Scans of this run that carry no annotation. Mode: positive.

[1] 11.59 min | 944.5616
226.9531	999
808.5745	269
158.9683	263
146.9810	254
625.5182	234
749.5138	174
809.5838	144
750.5164	129
294.9390	114
670.6127	114
671.6205	85
810.5776	77
749.4071	66
808.4828	62
670.5673	62
627.5024	61
626.5300	58
603.5260	47
294.9058	47
941.7846	47
159.9626	41
751.5193	35

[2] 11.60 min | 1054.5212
226.9507	999
782.5595	880
783.5718	528
294.9366	262
146.9826	197
158.9638	173
599.5012	172
362.8995	169
723.4688	157
467.1068	156
541.1042	133
565.0621	130
782.4536	120
362.9323	107
227.9571	105
724.5107	100
600.4985	95
566.0778	90
784.5646	77
597.4774	71
491.0720	69
295.9438	65

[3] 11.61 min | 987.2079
782.5613	999
226.9528	923
987.2114	914
158.9631	352
783.5613	347
355.0617	304
723.4933	248
599.4984	215
146.9805	201
784.5861	155
724.4943	124
299.0536	122
357.0697	102
223.0620	98
356.0653	96
781.5550	96
372.1055	90
430.0902	88
429.0930	87
373.0839	85
644.5932	81
600.4996	75

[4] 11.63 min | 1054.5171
226.9518	999
782.5684	817
783.5712	340
362.9277	239
158.9607	188
723.4951	164
723.4555	134
599.5032	128
146.9799	119
294.9388	116
724.4666	108
784.5803	100
725.4876	88
723.3773	80
566.0906	79
567.0767	79
541.1133	74
565.0936	74
850.5097	73
646.2233	71
850.5738	68
782.3880	67

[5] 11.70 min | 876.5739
146.9828	999
808.5784	852
625.5156	608
749.5166	565
809.5892	356
226.9431	348
158.9628	301
810.6128	245
750.5118	226
603.5300	206
808.4949	196
604.5460	162
626.5119	158
810.5751	139
751.5221	138
164.9903	123
670.6001	108
270.9833	105
627.5381	82
623.4969	82
806.5459	80
146.9446	76

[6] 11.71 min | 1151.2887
1151.2891	999
355.0721	349
809.5750	245
226.9485	236
808.5782	223
356.0784	200
782.5726	197
371.0975	194
373.0834	180
357.0629	152
810.5827	135
359.0202	134
445.1122	113
431.0883	112
372.0936	104
301.0545	102
783.5862	101
430.0898	89
223.0362	89
429.1003	89
832.5771	88
299.0729	87

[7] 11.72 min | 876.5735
808.5851	999
146.9830	805
749.5048	503
625.5118	439
809.5783	416
810.5862	268
750.5178	264
158.9654	245
626.5179	229
603.5117	217
164.9942	131
226.9501	119
604.5404	100
109.1011	94
670.5969	91
811.6042	88
362.9317	81
627.5345	79
807.6268	74
751.5142	71
808.4299	69
625.4154	65

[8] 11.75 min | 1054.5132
782.5685	999
783.5729	397
226.9509	316
724.4904	202
723.4937	180
146.9823	157
599.5045	147
780.5267	113
783.4396	108
808.5805	104
784.5370	88
784.5837	82
782.4340	67
646.2637	65
294.9326	63
850.5562	61
270.9707	56
723.4266	53
724.4510	51
809.6012	49
600.5055	43
782.2908	43

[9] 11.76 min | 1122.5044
782.5680	999
783.5771	401
780.5560	181
226.9457	173
850.5563	160
723.4815	128
850.5165	126
784.5704	122
646.2482	107
782.4521	107
723.4474	103
808.5867	101
362.9266	91
781.5663	86
851.5383	83
294.9407	80
809.5862	78
850.4497	74
647.2538	65
724.4955	60
724.4574	55
146.9886	52

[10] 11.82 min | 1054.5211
782.5684	999
783.5699	440
723.4788	246
784.5675	201
146.9845	195
226.9475	146
510.2896	128
724.4848	116
600.5098	106
782.4301	104
599.5042	96
780.5302	92
646.2640	82
850.5474	74
226.9168	72
780.5698	65
851.5282	61
808.5812	59
577.5300	56
784.4961	54
783.4688	52
781.5608	46

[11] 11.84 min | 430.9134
158.9642	999
226.9516	350
294.9298	75
210.0440	69
162.0504	68

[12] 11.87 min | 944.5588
808.5828	999
146.9809	714
809.5775	490
808.5311	389
625.5129	360
749.5170	294
226.9501	263
750.4977	185
810.5842	185
603.5145	173
751.5104	148
626.5257	124
749.4569	124
782.5596	92
811.5919	85
270.9758	80
158.9641	74
809.4481	73
599.4924	62
627.4728	60
752.5131	60
623.4886	57

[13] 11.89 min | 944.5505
808.5801	999
146.9829	919
749.5071	621
809.5931	326
625.5187	304
750.5168	261
626.5073	231
226.9543	202
810.6001	169
603.5287	156
782.5715	145
749.4092	107
811.6003	100
625.4502	86
750.4504	86
158.9698	85
625.4079	74
626.4645	71
806.4698	71
806.5546	66
810.5270	65
627.5235	64

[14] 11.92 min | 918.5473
782.5696	999
146.9819	753
783.5818	470
723.4962	461
599.5023	335
724.5048	236
510.2765	232
600.5070	180
577.5296	165
226.9511	129
784.5647	117
782.4117	105
725.4939	89
782.3557	79
158.9639	79
780.5713	79
783.4830	73
646.2656	67
601.5154	66
781.5562	65
725.5367	61
578.5283	61

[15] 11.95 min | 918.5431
782.5662	999
146.9832	450
723.4966	417
783.5688	388
599.5004	327
510.2816	188
600.5017	185
577.5143	173
724.4958	151
784.5809	106
226.9532	95
578.5166	77
725.5088	63
646.2610	56
781.5584	54
600.4537	51
146.9417	48
722.4785	47
723.3250	47
783.4242	47
511.2678	46
784.4498	45

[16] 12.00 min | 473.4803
473.4813	999
135.0041	277
305.3012	81
291.2833	60
263.2492	53
136.0060	42
318.3121	40
277.2661	38
200.9540	37
270.9825	37
471.4776	36
202.9849	35
106.9807	34
120.0713	31
203.0572	29
176.0578	28
276.2618	28
397.2737	28
306.3046	27
471.3241	27

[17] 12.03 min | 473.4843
473.4822	999
135.0054	496
291.2716	67
319.3074	60
454.2933	56
305.2909	52
248.2355	42
458.4370	39
263.2307	36
276.2596	36
456.4899	36
455.2706	35
226.9177	33
153.0110	33
121.0795	32

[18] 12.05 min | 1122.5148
782.5653	999
783.5728	692
723.4783	290
226.9517	284
784.5801	170
782.4661	169
850.5447	141
808.5520	131
599.4749	127
780.5568	123
781.5422	104
146.9820	91
430.9133	90
489.3036	88
809.5836	87
725.5471	80
783.3944	80
724.4940	74
646.2492	73
851.5635	71
421.2304	70
301.1115	65

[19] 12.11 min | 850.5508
782.5669	999
146.9814	665
599.5030	470
723.4904	417
783.5708	366
724.4896	213
600.4899	176
577.5181	173
784.5649	150
578.5170	103
510.2793	73
725.5044	73
780.5374	63
783.4006	60
782.4282	47
721.4598	41
601.4900	39
781.5162	37
579.5200	34
226.9554	33
597.4890	30
164.9912	30

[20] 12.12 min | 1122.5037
782.5650	999
783.5676	551
146.9796	171
184.0739	163
723.4818	128
808.5930	107
784.5599	106
780.5480	105
724.4835	94
850.5296	89
723.4323	77
784.6041	76
782.3473	74
599.4545	74
577.5203	70
226.9489	69
851.5540	64
226.9216	62
784.5079	61
601.5397	61
646.2293	61
158.9634	60

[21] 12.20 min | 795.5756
146.9815	999
184.0742	967
782.5649	928
725.5540	469
783.5735	427
749.5133	343
723.4928	334
625.5220	263
666.4789	263
735.5023	263
599.4933	216
750.5089	193
726.5594	193
795.5861	186
724.5030	182
736.5141	175
226.9519	142
784.5743	126
611.5026	125
793.5492	111
792.5444	110
655.5576	109

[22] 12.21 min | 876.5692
808.5808	999
146.9820	632
809.5839	504
749.5126	494
625.5151	489
750.5165	300
226.9518	270
810.5879	209
626.5140	172
603.5383	171
362.9235	101
751.5145	100
604.5418	100
200.9545	94
430.9103	86
283.0180	84
782.5778	80
811.5995	71
404.9067	69
627.5181	65
336.9236	64
286.9919	64

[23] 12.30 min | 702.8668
184.0741	999
226.9509	411
158.9651	126
185.0755	70
362.9258	38
227.9552	30
294.9435	17
124.9985	12
200.9448	12
430.9076	11
339.2832	11
183.9965	10

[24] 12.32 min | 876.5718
146.9805	999
808.5756	960
625.5175	781
809.5856	567
749.5175	504
810.5796	302
626.5185	286
226.9556	282
750.5120	251
603.5381	230
336.9193	195
200.9499	154
158.9646	152
627.5357	121
751.5073	103
286.9829	100
604.5203	84
625.4196	84
782.5983	80
200.9096	71
404.9102	71
504.3590	69

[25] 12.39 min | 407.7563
355.1977	999
184.0717	883
163.0203	664
335.1578	639
353.1703	627
256.0047	511
336.1661	470
337.1781	438
331.2142	420
354.1838	420
356.1920	413
135.0008	404
185.0095	308
185.0704	306
125.0044	276
333.1331	269
199.0228	226
240.0919	226
189.0055	221
171.0305	219
181.0209	208
189.1709	203

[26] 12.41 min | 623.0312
623.0336	999
540.0048	860
477.9886	358
558.0157	333
475.9933	304
455.9904	215
393.9726	172
415.9733	165
331.9570	147
413.9794	122
289.9406	83
125.9915	70
541.0056	67
371.9685	64
559.0261	61
457.9845	58
351.9605	53
291.9359	53
269.9288	45
290.9292	42
391.9796	42
416.9612	41

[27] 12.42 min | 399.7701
339.2140	999
184.0723	548
163.0141	379
331.2181	296
357.2357	279
337.2043	242
115.9636	239
357.1867	170
340.2243	168
124.9985	151
133.9740	137
358.2396	134
256.0012	129
181.0266	125
214.9390	105
321.1905	103
162.9805	97
151.9749	89
184.0281	89
332.2151	86
361.2133	85
177.9796	80

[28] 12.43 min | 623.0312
540.0026	999
623.0306	856
477.9902	478
558.0130	471
475.9908	327
393.9658	327
455.9857	303
415.9681	219
413.9753	193
541.0095	131
351.9610	126
457.9843	112
478.9865	103
331.9551	99
267.9406	87
329.9534	86
289.9505	78
395.9645	73
269.9403	72
287.9467	70
311.9544	65
333.9470	61

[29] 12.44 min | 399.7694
339.2197	999
357.2260	420
184.0733	365
331.2131	340
163.0146	312
340.2163	234
151.9817	212
133.9701	175
181.0262	175
337.2038	171
321.2034	166
256.0039	165
115.9613	129
199.0775	111
358.2356	110
125.0005	97
335.1703	97
143.0112	92
148.9680	91
331.9557	88
149.1326	87
343.2135	82

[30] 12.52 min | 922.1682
301.1401	999
302.1433	197
644.0026	32
303.1466	25
301.0266	19
789.9999	18
299.1247	15
302.0532	11
706.1514	10

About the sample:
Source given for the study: animalia
MS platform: maXis
Preparation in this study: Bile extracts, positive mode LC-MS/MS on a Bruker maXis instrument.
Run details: method: positive mode LC-MS/MS, maXis; material: bile
Data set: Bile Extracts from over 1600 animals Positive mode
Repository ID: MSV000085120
